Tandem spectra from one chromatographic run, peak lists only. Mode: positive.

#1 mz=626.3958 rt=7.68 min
mass/charge: 171.062, 199.096, 215.091, 221.174, 288.140, 348.182, 375.198, 495.283, 553.290, 606.413, 607.409, 623.444, 624.447, 626.394
RA: 3, 5, 3, 2, 2, 2, 3, 2, 2, 2, 2, 5, 3, 100

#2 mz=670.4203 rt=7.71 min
mass/charge: 127.034, 183.097, 199.092, 232.091, 234.194, 243.118, 246.101, 259.115, 287.143, 315.177, 331.173, 667.481, 668.467, 670.421
RA: 2, 2, 3, 2, 2, 4, 2, 2, 2, 2, 2, 4, 3, 100

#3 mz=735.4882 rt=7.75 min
mass/charge: 87.044, 115.035, 121.062, 133.084, 177.113, 209.107, 221.142, 233.190, 277.215, 321.254, 353.218, 365.220, 624.362, 735.495
RA: 12, 14, 23, 100, 24, 17, 15, 50, 39, 18, 18, 13, 13, 53

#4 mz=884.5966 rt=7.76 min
mass/charge: 89.057, 105.045, 121.062, 131.079, 165.087, 177.114, 233.192, 259.203, 277.214, 602.647, 647.033, 843.205, 867.583, 884.596
RA: 26, 11, 14, 7, 10, 16, 12, 10, 15, 8, 7, 9, 27, 100

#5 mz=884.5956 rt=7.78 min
mass/charge: 87.043, 89.062, 128.063, 133.083, 233.188, 277.214, 300.189, 416.947, 617.781, 749.887, 755.880, 840.917, 867.612, 884.596
RA: 10, 11, 7, 13, 23, 6, 6, 7, 6, 6, 7, 6, 11, 100

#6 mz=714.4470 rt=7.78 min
mass/charge: 80.055, 134.095, 161.126, 171.060, 199.097, 215.084, 259.208, 287.153, 303.137, 391.190, 446.167, 710.493, 711.495, 714.447
RA: 3, 3, 3, 2, 3, 3, 2, 5, 3, 2, 3, 3, 4, 100

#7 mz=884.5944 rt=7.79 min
mass/charge: 121.063, 177.114, 195.109, 233.183, 263.095, 277.142, 277.217, 313.283, 314.670, 319.076, 486.431, 610.821, 867.572, 884.593
RA: 5, 6, 7, 12, 5, 4, 20, 4, 5, 5, 5, 5, 9, 100

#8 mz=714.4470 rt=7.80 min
mass/charge: 188.067, 199.095, 273.124, 278.230, 287.143, 316.191, 332.190, 463.244, 641.349, 693.470, 710.496, 711.493, 712.499, 714.447
RA: 4, 4, 3, 3, 3, 3, 3, 3, 4, 3, 7, 6, 3, 100

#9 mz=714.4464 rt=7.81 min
mass/charge: 89.059, 113.040, 140.074, 152.889, 216.097, 229.102, 319.916, 375.197, 435.211, 641.348, 710.498, 711.504, 712.866, 714.446
RA: 5, 3, 2, 2, 5, 3, 2, 3, 3, 6, 5, 3, 3, 100

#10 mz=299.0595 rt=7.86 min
mass/charge: 166.071, 177.114, 179.938, 205.041, 231.056, 235.074, 241.137, 255.159, 266.992, 277.092, 281.045, 283.027, 284.016, 299.058
RA: 5, 5, 6, 4, 4, 5, 4, 5, 7, 5, 5, 14, 6, 100

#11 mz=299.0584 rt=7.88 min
mass/charge: 126.044, 133.084, 171.070, 189.039, 192.976, 209.009, 239.128, 245.980, 258.995, 266.996, 269.000, 281.041, 297.231, 299.061
RA: 10, 9, 9, 8, 8, 9, 8, 10, 10, 36, 12, 15, 10, 100

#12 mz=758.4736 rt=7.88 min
mass/charge: 86.970, 131.071, 147.075, 199.092, 227.123, 232.084, 233.191, 303.124, 660.983, 754.514, 754.561, 755.506, 755.549, 758.477
RA: 3, 3, 4, 5, 3, 3, 2, 3, 3, 8, 4, 7, 4, 100

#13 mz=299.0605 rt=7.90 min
mass/charge: 118.992, 135.078, 163.025, 169.180, 185.127, 195.017, 246.137, 265.022, 281.047, 282.039, 283.028, 283.173, 297.239, 299.060
RA: 12, 16, 16, 18, 15, 13, 16, 30, 15, 13, 27, 22, 21, 100

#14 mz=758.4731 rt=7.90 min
mass/charge: 155.069, 171.059, 243.117, 257.134, 271.152, 287.141, 287.161, 331.168, 419.235, 478.964, 754.510, 755.526, 756.506, 758.472
RA: 3, 3, 7, 5, 4, 4, 4, 4, 3, 3, 5, 6, 3, 100

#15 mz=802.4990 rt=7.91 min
mass/charge: 95.047, 115.054, 177.115, 278.227, 290.140, 304.146, 347.170, 426.450, 441.199, 579.050, 798.545, 799.515, 799.568, 802.499
RA: 4, 4, 4, 6, 5, 4, 6, 4, 4, 4, 27, 7, 5, 100

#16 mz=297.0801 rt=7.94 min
mass/charge: 174.071, 189.089, 196.087, 207.040, 225.040, 225.793, 243.104, 261.051, 266.996, 268.856, 275.039, 277.099, 281.051, 283.024
RA: 19, 16, 19, 19, 18, 21, 27, 17, 87, 17, 16, 19, 38, 100

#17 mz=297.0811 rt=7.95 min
mass/charge: 207.029, 209.011, 223.027, 225.044, 226.047, 227.021, 265.013, 266.997, 267.996, 268.995, 281.049, 282.049, 283.031, 285.016
RA: 20, 15, 18, 50, 9, 15, 18, 55, 15, 13, 26, 8, 100, 9

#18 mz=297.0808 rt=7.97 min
mass/charge: 91.055, 209.007, 213.001, 223.029, 225.043, 227.018, 265.018, 266.997, 268.997, 281.046, 282.046, 283.028, 284.026, 284.999
RA: 15, 12, 15, 13, 50, 21, 21, 86, 15, 32, 13, 100, 29, 12

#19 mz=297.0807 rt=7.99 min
mass/charge: 143.135, 163.031, 169.126, 175.003, 197.037, 207.055, 217.002, 225.038, 251.118, 258.982, 266.995, 281.051, 283.028, 284.022
RA: 32, 50, 30, 29, 34, 29, 37, 97, 47, 35, 93, 69, 100, 52

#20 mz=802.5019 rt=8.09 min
mass/charge: 121.064, 133.083, 172.074, 263.108, 287.136, 303.141, 373.046, 375.189, 375.220, 435.220, 502.902, 798.538, 800.816, 802.501
RA: 5, 10, 6, 5, 6, 8, 6, 8, 6, 5, 6, 14, 5, 100

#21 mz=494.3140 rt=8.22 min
mass/charge: 126.041, 133.084, 255.905, 262.106, 319.997, 348.952, 373.092, 381.212, 398.908, 430.758, 433.232, 456.427, 467.179, 494.318
RA: 2, 4, 2, 2, 2, 3, 2, 3, 2, 2, 3, 3, 2, 100

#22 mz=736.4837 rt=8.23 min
mass/charge: 89.059, 133.087, 147.077, 150.067, 163.151, 166.092, 178.114, 233.185, 277.218, 321.230, 365.280, 500.351, 585.402, 670.414
RA: 36, 58, 35, 41, 46, 40, 32, 100, 38, 35, 42, 43, 38, 32

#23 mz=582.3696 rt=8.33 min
mass/charge: 171.061, 185.071, 232.085, 243.115, 261.128, 292.971, 331.171, 375.201, 466.366, 491.846, 505.354, 529.742, 562.382, 582.367
RA: 7, 2, 3, 3, 4, 3, 9, 4, 3, 4, 2, 3, 3, 100

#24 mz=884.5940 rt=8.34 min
mass/charge: 147.082, 165.101, 215.139, 233.185, 252.835, 277.218, 321.249, 366.161, 426.047, 468.376, 769.297, 820.079, 868.594, 884.592
RA: 10, 8, 9, 27, 7, 14, 8, 11, 7, 8, 8, 8, 7, 100

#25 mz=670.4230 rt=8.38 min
mass/charge: 89.062, 169.108, 188.061, 199.091, 274.136, 288.147, 331.172, 419.221, 597.322, 666.458, 667.336, 667.471, 668.483, 670.421
RA: 4, 2, 2, 3, 2, 2, 3, 3, 4, 4, 3, 4, 2, 100

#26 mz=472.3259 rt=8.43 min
mass/charge: 121.061, 133.085, 165.089, 233.187, 277.214, 315.181, 359.207, 360.203, 408.731, 427.309, 452.225, 469.388, 470.326, 472.324
RA: 16, 17, 15, 15, 34, 53, 44, 14, 12, 20, 13, 13, 12, 100

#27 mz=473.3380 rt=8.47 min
mass/charge: 117.091, 133.085, 165.090, 177.110, 219.120, 233.188, 233.217, 316.177, 321.239, 359.197, 409.239, 465.317, 467.818, 471.329
RA: 27, 44, 35, 33, 28, 67, 39, 27, 29, 98, 44, 37, 41, 100

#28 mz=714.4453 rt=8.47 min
mass/charge: 155.067, 175.129, 191.111, 201.070, 232.102, 333.043, 359.198, 376.213, 463.256, 479.245, 710.483, 712.453, 712.869, 714.447
RA: 3, 3, 3, 4, 3, 4, 3, 4, 10, 7, 5, 3, 3, 100

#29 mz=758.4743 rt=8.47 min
mass/charge: 89.057, 121.062, 133.088, 189.061, 229.006, 235.198, 435.212, 523.275, 751.477, 754.529, 755.524, 756.270, 756.463, 758.472
RA: 3, 3, 4, 3, 3, 3, 3, 3, 3, 6, 6, 3, 3, 100

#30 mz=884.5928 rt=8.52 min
mass/charge: 89.067, 121.063, 133.078, 175.110, 233.190, 243.113, 249.106, 269.258, 414.074, 479.220, 487.073, 497.300, 589.406, 884.589
RA: 10, 9, 13, 8, 12, 13, 11, 29, 8, 9, 10, 12, 9, 100

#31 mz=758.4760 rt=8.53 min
mass/charge: 133.086, 246.130, 259.113, 278.217, 279.160, 282.003, 287.139, 331.169, 498.188, 523.262, 705.876, 754.521, 755.475, 758.474
RA: 12, 4, 3, 4, 3, 3, 4, 5, 3, 6, 4, 7, 4, 100

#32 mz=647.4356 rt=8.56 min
mass/charge: 89.056, 133.086, 147.078, 175.095, 177.110, 233.186, 243.144, 253.133, 277.214, 278.212, 283.195, 535.309, 618.628, 647.427
RA: 24, 49, 20, 26, 33, 36, 18, 21, 22, 17, 18, 43, 18, 100

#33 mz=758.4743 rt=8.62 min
mass/charge: 216.088, 243.119, 262.096, 289.133, 315.177, 415.742, 435.211, 507.277, 685.390, 739.467, 754.520, 755.338, 756.531, 758.474
RA: 5, 6, 3, 6, 4, 3, 4, 4, 9, 3, 6, 4, 5, 100

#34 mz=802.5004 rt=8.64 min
mass/charge: 196.033, 218.071, 234.194, 267.147, 463.253, 479.243, 602.808, 669.750, 683.693, 798.547, 799.286, 799.537, 800.526, 802.497
RA: 4, 4, 6, 4, 5, 6, 4, 4, 4, 10, 4, 8, 8, 100

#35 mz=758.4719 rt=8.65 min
mass/charge: 121.064, 135.078, 147.082, 214.986, 257.956, 331.161, 333.138, 391.196, 523.274, 551.294, 685.377, 754.521, 755.532, 758.475
RA: 4, 5, 5, 6, 5, 6, 5, 7, 8, 5, 10, 18, 5, 100

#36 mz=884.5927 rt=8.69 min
mass/charge: 115.052, 150.067, 221.133, 233.188, 291.114, 299.045, 304.902, 325.015, 367.920, 371.217, 435.203, 782.219, 881.552, 884.598
RA: 11, 8, 9, 26, 8, 15, 8, 8, 12, 8, 8, 11, 13, 100

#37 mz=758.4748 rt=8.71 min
mass/charge: 159.976, 171.059, 331.167, 337.861, 347.157, 388.128, 507.271, 685.372, 691.203, 733.505, 737.492, 754.512, 755.518, 758.475
RA: 3, 5, 6, 4, 3, 3, 5, 4, 3, 4, 3, 4, 6, 100

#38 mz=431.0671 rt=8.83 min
mass/charge: 91.056, 155.107, 166.093, 232.124, 232.955, 253.008, 285.962, 344.911, 344.981, 345.977, 346.974, 415.040, 416.040, 417.030
RA: 27, 15, 13, 16, 13, 16, 14, 16, 100, 56, 41, 76, 70, 37

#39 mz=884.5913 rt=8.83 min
mass/charge: 89.059, 121.060, 132.957, 133.087, 147.078, 149.092, 163.149, 233.190, 279.227, 395.206, 507.330, 817.515, 868.574, 884.598
RA: 8, 19, 12, 21, 21, 9, 8, 30, 8, 10, 9, 10, 14, 100

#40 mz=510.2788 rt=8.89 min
mass/charge: 133.085, 165.089, 259.202, 303.221, 326.703, 349.262, 369.165, 400.999, 436.007, 453.207, 464.758, 487.294, 508.302, 510.277
RA: 13, 15, 13, 12, 17, 11, 16, 11, 14, 18, 12, 15, 15, 100

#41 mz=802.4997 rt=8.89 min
mass/charge: 81.033, 172.991, 232.090, 277.220, 287.144, 463.242, 493.160, 551.303, 656.932, 697.379, 729.388, 798.538, 799.556, 802.502
RA: 5, 5, 5, 7, 11, 6, 5, 6, 5, 5, 6, 21, 9, 100

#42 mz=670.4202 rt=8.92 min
mass/charge: 171.067, 213.107, 234.193, 287.154, 313.291, 331.167, 381.146, 397.083, 464.280, 531.257, 597.320, 649.547, 667.461, 670.421
RA: 3, 3, 4, 4, 3, 3, 3, 3, 3, 3, 3, 3, 4, 100

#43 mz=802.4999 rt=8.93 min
mass/charge: 90.048, 273.133, 276.121, 317.170, 391.190, 435.237, 561.262, 623.416, 732.539, 733.455, 798.538, 799.102, 799.552, 802.503
RA: 8, 6, 4, 5, 6, 7, 4, 5, 5, 4, 6, 4, 6, 100

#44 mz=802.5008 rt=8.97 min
mass/charge: 87.075, 142.967, 227.126, 279.218, 322.151, 435.217, 479.245, 616.326, 729.407, 781.511, 798.545, 799.570, 800.564, 802.502
RA: 4, 4, 4, 6, 6, 5, 4, 4, 4, 4, 16, 4, 5, 100

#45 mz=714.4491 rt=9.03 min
mass/charge: 150.095, 199.094, 303.135, 309.136, 310.865, 383.061, 463.247, 479.241, 622.271, 710.498, 711.510, 712.484, 712.528, 714.450
RA: 3, 3, 4, 3, 4, 3, 8, 4, 3, 5, 5, 3, 4, 100

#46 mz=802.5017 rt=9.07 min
mass/charge: 183.097, 199.091, 277.083, 345.169, 375.177, 391.192, 464.249, 594.509, 729.394, 781.524, 798.531, 798.570, 799.554, 802.495
RA: 6, 7, 5, 6, 6, 7, 7, 5, 5, 7, 8, 9, 6, 100

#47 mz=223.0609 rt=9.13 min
mass/charge: 169.940, 170.956, 171.014, 180.938, 191.010, 191.997, 193.001, 207.012, 208.035, 208.044, 208.978, 209.009, 218.007, 223.062
RA: 16, 13, 14, 9, 19, 10, 15, 13, 8, 13, 14, 80, 15, 100

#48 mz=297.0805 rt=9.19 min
mass/charge: 209.005, 223.029, 225.039, 227.022, 251.041, 252.032, 260.048, 261.031, 265.016, 267.000, 281.045, 283.029, 284.032, 297.079
RA: 11, 13, 34, 11, 57, 35, 16, 22, 26, 69, 28, 100, 14, 25

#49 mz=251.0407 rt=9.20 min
mass/charge: 132.959, 133.013, 168.053, 169.033, 185.921, 196.026, 207.027, 212.146, 224.026, 224.989, 225.059, 242.027, 245.006, 251.041
RA: 9, 7, 7, 8, 5, 11, 7, 8, 13, 12, 10, 10, 13, 100

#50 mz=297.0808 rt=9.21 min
mass/charge: 223.018, 225.007, 225.040, 226.042, 251.041, 252.034, 253.026, 265.023, 266.997, 269.003, 281.049, 283.027, 284.023, 297.081
RA: 10, 15, 28, 20, 39, 17, 23, 26, 42, 13, 31, 100, 17, 17

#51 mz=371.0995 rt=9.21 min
mass/charge: 75.048, 91.054, 135.055, 151.026, 253.045, 266.996, 268.975, 281.048, 285.010, 286.007, 299.053, 303.017, 355.070, 356.064
RA: 13, 26, 15, 12, 14, 16, 15, 17, 59, 35, 35, 14, 100, 31

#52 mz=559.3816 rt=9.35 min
mass/charge: 89.060, 115.041, 121.060, 124.081, 133.084, 151.060, 177.112, 233.189, 273.862, 277.211, 278.223, 321.242, 447.286, 515.348
RA: 100, 26, 48, 54, 79, 25, 76, 100, 27, 34, 26, 49, 40, 26

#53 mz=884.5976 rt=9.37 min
mass/charge: 105.067, 122.061, 133.084, 161.119, 221.142, 233.189, 277.215, 278.214, 365.133, 609.190, 627.267, 802.798, 881.637, 884.592
RA: 7, 8, 6, 6, 6, 11, 16, 7, 6, 9, 10, 7, 6, 100

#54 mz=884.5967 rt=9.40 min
mass/charge: 89.057, 91.051, 131.071, 133.081, 161.094, 233.189, 270.226, 277.215, 498.007, 639.380, 661.900, 673.565, 867.567, 884.595
RA: 10, 11, 10, 10, 8, 32, 8, 25, 11, 9, 8, 8, 10, 100

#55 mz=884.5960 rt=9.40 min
mass/charge: 89.058, 131.071, 133.081, 147.077, 150.067, 233.183, 247.205, 277.220, 627.268, 672.052, 847.498, 881.615, 882.622, 884.596
RA: 17, 8, 10, 7, 9, 26, 7, 22, 7, 13, 10, 15, 12, 100

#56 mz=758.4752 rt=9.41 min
mass/charge: 133.084, 155.066, 233.194, 243.123, 245.103, 262.101, 317.117, 479.253, 743.551, 754.539, 755.487, 755.522, 756.525, 758.475
RA: 5, 4, 6, 5, 4, 4, 4, 4, 6, 6, 5, 11, 5, 100

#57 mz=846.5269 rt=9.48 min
mass/charge: 89.058, 171.060, 244.132, 245.937, 259.110, 268.829, 337.104, 347.160, 367.184, 419.225, 435.211, 808.010, 842.562, 846.538
RA: 5, 7, 5, 5, 5, 6, 8, 6, 7, 7, 10, 6, 6, 100

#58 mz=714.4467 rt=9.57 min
mass/charge: 133.086, 216.097, 218.081, 232.084, 243.143, 271.153, 375.203, 391.193, 641.348, 681.694, 710.531, 711.411, 711.505, 714.447
RA: 3, 3, 4, 3, 3, 4, 3, 4, 3, 3, 3, 3, 5, 100

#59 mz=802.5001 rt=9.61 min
mass/charge: 101.091, 277.203, 283.197, 375.199, 457.274, 463.254, 479.238, 567.294, 783.422, 789.552, 798.534, 799.562, 800.526, 802.502
RA: 4, 4, 4, 7, 4, 6, 8, 5, 5, 5, 8, 10, 6, 100

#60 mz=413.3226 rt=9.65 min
mass/charge: 133.084, 148.116, 158.886, 184.072, 192.838, 195.120, 199.110, 199.130, 213.124, 331.307, 381.224, 405.216, 411.276, 413.324
RA: 11, 10, 7, 9, 6, 8, 8, 7, 9, 10, 10, 7, 7, 100

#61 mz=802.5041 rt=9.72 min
mass/charge: 200.098, 234.196, 267.136, 287.153, 361.178, 375.204, 391.202, 567.290, 710.657, 729.412, 734.654, 798.546, 799.544, 802.499
RA: 5, 4, 5, 10, 5, 5, 5, 6, 5, 8, 5, 15, 5, 100

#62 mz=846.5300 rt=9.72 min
mass/charge: 133.088, 165.090, 215.077, 243.117, 391.200, 391.904, 508.278, 583.267, 773.425, 808.005, 808.997, 842.566, 843.584, 846.531
RA: 7, 7, 9, 8, 10, 7, 8, 8, 11, 14, 10, 30, 15, 100

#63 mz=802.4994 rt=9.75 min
mass/charge: 132.986, 201.071, 229.101, 234.189, 437.200, 520.760, 567.282, 620.363, 742.618, 755.902, 798.545, 799.015, 799.553, 802.498
RA: 3, 4, 3, 7, 4, 4, 4, 3, 4, 3, 29, 4, 8, 100

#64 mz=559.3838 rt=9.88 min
mass/charge: 89.056, 108.083, 133.087, 177.109, 209.119, 221.142, 233.186, 253.140, 277.215, 297.174, 447.258, 448.255, 520.332, 559.389
RA: 20, 20, 14, 41, 30, 20, 43, 22, 20, 19, 29, 25, 18, 100

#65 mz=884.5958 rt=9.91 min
mass/charge: 87.045, 89.067, 147.078, 149.094, 177.109, 233.194, 277.217, 435.239, 441.264, 472.990, 573.344, 862.137, 867.576, 884.594
RA: 15, 7, 9, 7, 7, 17, 22, 14, 6, 7, 8, 7, 12, 100

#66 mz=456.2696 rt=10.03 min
mass/charge: 92.985, 144.067, 146.091, 201.124, 232.128, 233.186, 243.118, 326.707, 389.711, 390.200, 415.248, 445.780, 453.737, 456.270
RA: 13, 15, 24, 12, 19, 16, 17, 11, 10, 12, 12, 20, 11, 100

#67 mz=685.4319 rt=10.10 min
mass/charge: 95.088, 171.064, 225.044, 249.102, 353.280, 385.141, 462.816, 496.275, 547.086, 553.337, 645.198, 683.397, 683.456, 685.436
RA: 9, 8, 12, 9, 16, 8, 7, 9, 10, 8, 7, 13, 17, 100

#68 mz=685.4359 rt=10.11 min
mass/charge: 180.893, 294.838, 329.065, 332.192, 355.220, 384.189, 429.228, 498.269, 641.416, 654.421, 664.445, 667.342, 681.069, 683.388
RA: 27, 24, 29, 26, 24, 24, 24, 29, 24, 25, 29, 29, 29, 100

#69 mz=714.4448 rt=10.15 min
mass/charge: 172.071, 177.108, 185.077, 199.093, 243.115, 271.146, 287.146, 306.128, 331.177, 347.165, 435.218, 463.246, 693.482, 714.447
RA: 3, 3, 3, 6, 4, 6, 3, 4, 3, 4, 2, 5, 3, 100

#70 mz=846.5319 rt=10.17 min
mass/charge: 87.044, 171.060, 233.191, 286.021, 292.117, 482.749, 542.880, 586.948, 675.977, 808.997, 829.944, 842.579, 843.573, 846.529
RA: 4, 6, 5, 5, 4, 4, 4, 4, 4, 4, 4, 14, 10, 100

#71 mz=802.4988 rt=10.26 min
mass/charge: 155.066, 216.093, 243.121, 266.986, 287.138, 389.965, 567.291, 714.423, 734.302, 792.974, 798.523, 798.590, 799.586, 802.503
RA: 4, 3, 3, 3, 4, 3, 3, 3, 3, 3, 10, 4, 3, 100

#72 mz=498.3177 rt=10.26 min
mass/charge: 77.028, 121.068, 133.086, 144.074, 164.003, 206.191, 210.115, 233.190, 304.204, 322.240, 495.222, 495.314, 496.260, 496.327
RA: 13, 12, 19, 12, 12, 11, 19, 12, 11, 11, 13, 100, 18, 13

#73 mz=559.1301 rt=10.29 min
mass/charge: 223.062, 224.064, 225.043, 227.038, 287.005, 299.061, 300.062, 301.055, 357.068, 371.101, 372.099, 373.098, 374.100, 559.130
RA: 15, 8, 12, 9, 5, 11, 5, 10, 9, 5, 9, 29, 8, 100

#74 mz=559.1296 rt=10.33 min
mass/charge: 223.061, 224.064, 225.054, 226.042, 227.043, 287.003, 299.062, 301.055, 357.067, 371.099, 372.103, 373.101, 374.101, 559.130
RA: 10, 6, 10, 6, 8, 6, 6, 12, 8, 6, 12, 18, 9, 100

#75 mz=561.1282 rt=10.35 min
mass/charge: 89.058, 117.072, 121.065, 133.083, 149.091, 177.111, 225.062, 233.182, 255.163, 277.217, 559.054, 559.129, 559.381, 561.132
RA: 7, 5, 11, 15, 4, 7, 5, 11, 4, 14, 9, 100, 15, 33

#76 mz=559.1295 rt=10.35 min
mass/charge: 89.060, 133.086, 177.112, 223.065, 224.067, 225.042, 233.188, 277.219, 287.001, 355.071, 371.100, 373.096, 374.098, 559.129
RA: 9, 6, 18, 8, 8, 14, 11, 7, 9, 7, 10, 8, 13, 100

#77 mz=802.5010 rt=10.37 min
mass/charge: 140.060, 216.094, 271.153, 375.190, 479.249, 567.294, 729.393, 781.538, 798.501, 798.550, 799.545, 799.593, 800.511, 802.503
RA: 4, 7, 4, 5, 3, 5, 4, 4, 5, 9, 5, 8, 4, 100

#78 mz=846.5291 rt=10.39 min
mass/charge: 134.988, 177.124, 282.927, 303.137, 315.149, 375.197, 432.974, 435.200, 773.530, 808.001, 825.543, 842.573, 843.574, 846.531
RA: 7, 7, 7, 16, 7, 8, 7, 10, 7, 12, 8, 34, 8, 100

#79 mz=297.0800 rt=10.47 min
mass/charge: 91.055, 207.034, 209.017, 213.002, 221.045, 225.041, 265.011, 266.992, 267.994, 281.053, 282.051, 283.024, 284.034, 285.027
RA: 13, 25, 12, 20, 12, 72, 22, 24, 18, 34, 17, 100, 34, 14

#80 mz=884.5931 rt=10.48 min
mass/charge: 89.064, 90.069, 133.085, 157.044, 185.051, 233.183, 277.212, 278.224, 387.236, 536.240, 867.575, 868.570, 873.593, 884.597
RA: 7, 5, 9, 6, 5, 10, 6, 5, 7, 5, 10, 8, 7, 100

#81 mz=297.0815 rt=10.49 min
mass/charge: 175.092, 178.971, 210.021, 213.056, 227.017, 248.984, 253.036, 254.896, 265.017, 267.001, 274.984, 282.053, 283.034, 297.084
RA: 36, 30, 37, 30, 33, 29, 39, 24, 100, 33, 27, 31, 51, 90

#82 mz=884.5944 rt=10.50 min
mass/charge: 89.058, 103.074, 121.062, 133.073, 140.071, 145.964, 177.113, 233.185, 277.207, 358.856, 521.824, 655.302, 669.436, 884.596
RA: 11, 8, 10, 13, 7, 7, 10, 12, 15, 8, 8, 7, 7, 100

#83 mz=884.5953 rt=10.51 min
mass/charge: 121.060, 133.085, 135.078, 165.092, 223.145, 233.191, 235.937, 277.220, 279.159, 652.272, 841.419, 868.575, 869.588, 884.598
RA: 8, 18, 6, 6, 6, 22, 6, 6, 6, 6, 6, 7, 6, 100

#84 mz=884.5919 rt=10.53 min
mass/charge: 89.060, 90.062, 119.087, 121.061, 131.077, 133.087, 147.079, 233.190, 277.215, 321.243, 679.283, 867.581, 868.576, 884.599
RA: 19, 12, 6, 8, 7, 17, 7, 9, 11, 5, 6, 11, 8, 100

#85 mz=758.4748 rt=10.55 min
mass/charge: 89.079, 183.093, 215.094, 216.133, 217.105, 301.166, 359.193, 419.223, 435.238, 458.243, 523.270, 754.540, 755.538, 758.476
RA: 3, 3, 3, 3, 3, 3, 3, 4, 4, 3, 5, 7, 4, 100

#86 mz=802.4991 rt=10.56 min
mass/charge: 125.099, 166.088, 195.138, 234.190, 280.958, 326.667, 331.171, 567.307, 587.357, 757.495, 782.528, 798.545, 799.557, 802.502
RA: 3, 2, 3, 6, 2, 2, 3, 4, 2, 3, 3, 13, 5, 100

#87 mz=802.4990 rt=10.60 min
mass/charge: 123.117, 133.085, 148.080, 287.142, 315.182, 332.178, 479.240, 479.259, 523.285, 797.492, 798.547, 799.504, 799.536, 802.500
RA: 3, 4, 3, 6, 5, 3, 3, 4, 3, 6, 18, 3, 6, 100

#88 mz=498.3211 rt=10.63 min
mass/charge: 113.134, 131.068, 133.086, 165.092, 193.119, 265.161, 277.210, 298.164, 433.240, 487.323, 489.302, 493.306, 495.318, 496.329
RA: 16, 18, 31, 22, 15, 27, 16, 19, 36, 27, 31, 19, 100, 41

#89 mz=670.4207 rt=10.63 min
mass/charge: 133.081, 171.058, 199.090, 215.088, 233.190, 234.196, 235.194, 271.143, 419.233, 597.322, 666.478, 667.478, 668.489, 670.422
RA: 3, 3, 3, 2, 2, 3, 3, 2, 3, 2, 5, 4, 3, 100

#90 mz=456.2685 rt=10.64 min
mass/charge: 113.134, 133.084, 210.110, 233.189, 282.187, 283.692, 292.154, 379.236, 389.207, 391.196, 408.200, 453.232, 454.267, 456.267
RA: 11, 11, 12, 14, 12, 11, 10, 10, 16, 10, 12, 14, 11, 100

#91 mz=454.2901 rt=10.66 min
mass/charge: 80.054, 89.058, 95.053, 121.057, 155.091, 175.082, 199.088, 209.119, 282.182, 407.197, 411.096, 430.705, 445.770, 445.802
RA: 51, 45, 55, 65, 52, 52, 40, 38, 45, 46, 42, 40, 100, 63

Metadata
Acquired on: maXis 4G
Sample: run type: blank
Project: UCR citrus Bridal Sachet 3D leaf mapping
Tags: citrus, orange, HLB, greening, leaf
Repository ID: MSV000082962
